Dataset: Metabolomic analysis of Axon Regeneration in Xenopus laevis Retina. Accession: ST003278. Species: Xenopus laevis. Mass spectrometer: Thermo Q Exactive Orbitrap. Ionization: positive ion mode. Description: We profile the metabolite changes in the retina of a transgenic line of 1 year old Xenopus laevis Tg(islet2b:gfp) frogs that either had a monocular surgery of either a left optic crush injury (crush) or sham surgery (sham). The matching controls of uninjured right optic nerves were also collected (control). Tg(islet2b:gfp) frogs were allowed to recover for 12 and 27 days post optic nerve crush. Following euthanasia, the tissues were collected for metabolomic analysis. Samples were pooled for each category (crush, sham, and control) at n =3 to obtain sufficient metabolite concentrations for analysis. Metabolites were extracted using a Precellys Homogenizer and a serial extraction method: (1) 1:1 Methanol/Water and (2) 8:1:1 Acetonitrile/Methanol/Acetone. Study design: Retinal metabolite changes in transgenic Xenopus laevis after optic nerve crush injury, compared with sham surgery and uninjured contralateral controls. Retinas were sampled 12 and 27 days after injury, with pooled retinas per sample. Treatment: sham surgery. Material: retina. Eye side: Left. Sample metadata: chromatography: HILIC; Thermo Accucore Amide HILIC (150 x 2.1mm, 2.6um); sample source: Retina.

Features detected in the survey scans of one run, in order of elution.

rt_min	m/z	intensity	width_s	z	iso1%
1.69	487.359	2.9e5	4	-	-
1.69	116.107	2.9e5	4	-	-
1.69	389.177	2.8e5	6	1	36
1.69	132.003	2.8e5	4	-	-
1.69	371.091	2.8e5	4	1	27
1.69	146.980	2.7e5	4	-	-
1.69	173.107	2.7e5	4	-	-
1.69	312.362	2.7e5	4	-	-
1.69	81.988	2.7e5	5	-	-
1.69	415.302	2.7e5	4	-	-
1.69	196.205	2.6e5	6	-	-
1.69	81.045	2.6e5	4	-	-
1.69	286.310	2.6e5	6	-	-
1.69	220.090	2.6e5	4	-	-
1.69	459.328	2.6e5	4	-	-
1.69	416.227	2.6e5	6	-	-
1.69	368.424	2.6e5	4	1	33
1.69	331.208	2.5e5	4	-	-
1.69	299.120	2.5e5	4	-	-
1.69	179.063	2.5e5	4	-	-
1.69	493.312	2.5e5	4	1	24
1.69	326.377	2.5e5	4	-	-
1.69	358.258	2.5e5	6	-	-
1.69	129.102	2.4e5	4	-	-
1.69	398.240	2.4e5	4	-	-
1.69	453.166	2.4e5	4	-	-
1.69	268.211	2.3e5	4	-	-
1.69	352.181	2.3e5	5	1	33
1.69	127.123	2.3e5	4	-	-
1.69	314.304	2.3e5	5	-	-
1.69	374.341	2.2e5	4	-	-
1.69	318.278	2.2e5	4	-	-
1.69	240.180	2.2e5	6	-	-
1.69	424.362	2.2e5	6	-	-
1.69	104.106	2.1e5	5	-	-
1.69	195.122	2.1e5	4	-	-
1.69	327.072	2.1e5	4	-	-
1.69	123.079	2.1e5	4	-	-
1.69	387.086	2.1e5	4	-	-
1.69	270.315	2.1e5	4	-	-
1.69	233.078	2.1e5	4	-	-
1.69	410.346	2.0e5	6	-	-
1.69	434.311	2.0e5	6	-	-
1.69	547.359	2.0e5	4	-	-
1.69	394.352	2.0e5	6	-	-
1.69	429.317	1.9e5	4	-	-
1.69	729.417	1.9e5	4	-	-
1.69	503.333	1.9e5	4	-	-
1.69	327.133	1.9e5	4	-	-
1.69	301.074	1.9e5	5	-	-
1.69	119.085	1.9e5	4	-	-
1.69	340.393	1.8e5	4	-	-
1.69	537.338	1.8e5	6	1	46
1.69	591.385	1.8e5	4	-	-
1.69	473.344	1.8e5	4	-	-
1.69	399.307	1.8e5	5	-	-
1.69	541.261	1.8e5	4	-	-
1.69	119.118	1.8e5	6	-	-
1.69	375.161	1.8e5	6	-	-
1.69	380.336	1.7e5	4	-	-
1.69	445.312	1.7e5	4	-	-
1.69	219.094	1.7e5	6	-	-
1.69	625.390	1.7e5	6	-	-
1.69	752.513	1.7e5	6	1	39
1.69	581.364	1.7e5	6	1	53
1.69	94.065	1.7e5	6	-	-
1.69	224.175	1.7e5	4	-	-
1.69	158.154	1.7e5	4	-	-
1.69	270.278	1.7e5	4	-	-
1.69	621.439	1.7e5	6	-	-
1.69	316.320	1.7e5	4	-	-
1.69	318.291	1.6e5	5	-	-
1.69	251.185	1.6e5	4	-	-
1.69	460.253	1.6e5	6	-	-
1.69	328.232	1.6e5	6	-	-
1.69	140.068	1.6e5	5	-	-
1.69	165.138	1.5e5	4	-	-
1.69	371.276	1.5e5	4	-	-
1.69	479.358	1.5e5	4	-	-
1.69	669.417	1.5e5	4	-	-
1.69	280.299	1.5e5	4	-	-
1.69	441.412	1.5e5	6	-	-
1.69	495.089	1.4e5	4	-	-
1.69	517.370	1.4e5	4	-	-
1.69	239.148	1.4e5	4	-	-
1.69	99.092	1.4e5	5	-	-
1.69	172.169	1.4e5	5	-	-
1.69	468.440	1.4e5	4	-	-
1.69	203.175	1.4e5	5	-	-
1.69	388.393	1.4e5	6	-	-
1.69	330.315	1.4e5	4	-	-
1.69	399.250	1.4e5	4	-	-
1.69	563.354	1.4e5	5	-	-
1.69	519.328	1.4e5	4	-	-
1.69	226.951	1.4e5	4	-	-
1.69	114.104	1.3e5	4	-	-
1.69	160.133	1.3e5	5	-	-
1.69	437.192	1.3e5	8	-	-
1.69	635.411	1.3e5	4	-	-
1.69	509.286	1.3e5	4	-	-
1.69	354.408	1.3e5	4	-	-
1.69	526.357	1.3e5	4	-	-
1.69	256.150	1.3e5	4	-	-
1.69	577.370	1.3e5	6	-	-
1.69	230.247	1.3e5	4	-	-
1.69	186.185	1.3e5	5	-	-
1.69	200.237	1.3e5	4	-	-
1.69	564.395	1.3e5	6	-	-
1.69	375.265	1.3e5	4	-	-
1.69	155.154	1.3e5	4	-	-
1.69	449.286	1.3e5	5	-	-
1.69	533.344	1.3e5	5	-	-
1.69	475.302	1.3e5	6	-	-
1.69	511.084	1.3e5	5	-	-
1.69	272.258	1.3e5	6	-	-
1.69	411.161	1.2e5	6	-	-
1.69	254.284	1.2e5	4	-	-
1.69	196.144	1.2e5	4	-	-
1.69	773.443	1.2e5	5	-	-
1.69	444.330	1.2e5	4	-	-
1.69	449.347	1.2e5	4	-	-
1.69	176.139	1.2e5	8	-	-
1.69	256.132	1.2e5	4	-	-
1.69	565.282	1.2e5	4	-	-
1.69	401.286	1.2e5	6	-	-
1.69	414.214	1.2e5	4	-	-
1.69	342.336	1.2e5	5	-	-
1.69	328.141	1.2e5	3	-	-
1.69	144.138	1.2e5	5	-	-
1.69	101.108	1.2e5	5	-	-
1.69	202.180	1.2e5	4	-	-
1.69	108.081	1.2e5	12	-	-
1.69	796.540	1.2e5	6	-	-
1.69	506.316	1.1e5	5	-	-
1.69	459.307	1.1e5	7	-	-
1.69	376.356	1.1e5	4	-	-
1.69	272.294	1.1e5	7	-	-
1.69	308.242	1.1e5	6	-	-
1.69	372.258	1.1e5	4	-	-
1.69	91.054	1.1e5	4	-	-
1.69	505.312	1.1e5	5	-	-
1.69	504.337	1.1e5	4	-	-
1.69	155.144	1.1e5	5	-	-
1.69	385.291	1.1e5	6	-	-
1.69	242.284	1.1e5	4	-	-
1.69	447.263	1.1e5	6	-	-
1.69	164.040	1.1e5	6	-	-
1.69	479.094	1.0e5	4	-	-
1.69	540.424	1.0e5	4	-	-
1.69	200.200	1.0e5	8	-	-
1.69	362.304	1.0e5	4	-	-
1.69	215.125	1.0e5	4	-	-
1.69	114.128	1.0e5	4	-	-
1.69	560.326	1.0e5	6	-	-
1.69	233.201	1.0e5	4	-	-
1.69	301.215	1.0e5	7	-	-
1.69	221.074	9.9e4	6	-	-
1.69	320.294	9.9e4	7	-	-
1.69	109.076	9.7e4	5	-	-
1.69	313.198	9.7e4	5	-	-
1.69	244.263	9.7e4	5	-	-
1.69	220.205	9.6e4	4	-	-
1.69	143.118	9.3e4	5	-	-
1.69	326.253	9.3e4	4	-	-
1.69	576.431	9.2e4	6	1	12
1.69	214.216	9.2e4	7	-	-
1.69	156.042	9.1e4	6	-	-
1.69	157.170	9.1e4	4	-	-
1.69	278.066	9.0e4	4	-	-
1.69	296.242	9.0e4	4	-	-
1.69	549.339	9.0e4	5	-	-
1.69	367.103	8.9e4	6	-	-
1.69	245.128	8.8e4	4	-	-
1.69	557.443	8.7e4	6	-	-
1.69	366.320	8.6e4	7	-	-
1.69	452.320	8.5e4	4	-	-
1.79	144.982	9.2e5	6	1	5
1.79	132.102	9.2e5	5	1	8
1.79	346.310	8.8e5	5	1	23
1.79	256.299	8.7e5	5	1	17
1.79	167.154	8.4e5	5	1	12
1.79	97.076	8.3e5	5	-	-
1.79	217.104	6.5e5	5	1	9
1.79	87.092	6.0e5	4	-	-
1.79	305.156	6.0e5	5	1	15
1.79	273.166	5.9e5	5	1	10
1.79	261.130	5.9e5	5	1	12
1.79	277.113	5.2e5	5	1	21
1.79	95.061	5.1e5	4	-	-
1.79	365.156	4.4e5	4	-	-
1.79	121.016	4.1e5	8	-	-
1.79	87.100	4.1e5	4	-	-
1.79	296.294	3.9e5	5	1	19
1.79	349.182	3.8e5	6	1	18
1.79	409.182	3.7e5	4	-	-
1.79	597.338	3.7e5	4	1	32
1.79	453.208	3.6e5	4	-	-
1.79	348.325	3.5e5	5	1	20
1.79	141.138	3.5e5	6	-	-
1.79	153.138	3.4e5	6	-	-
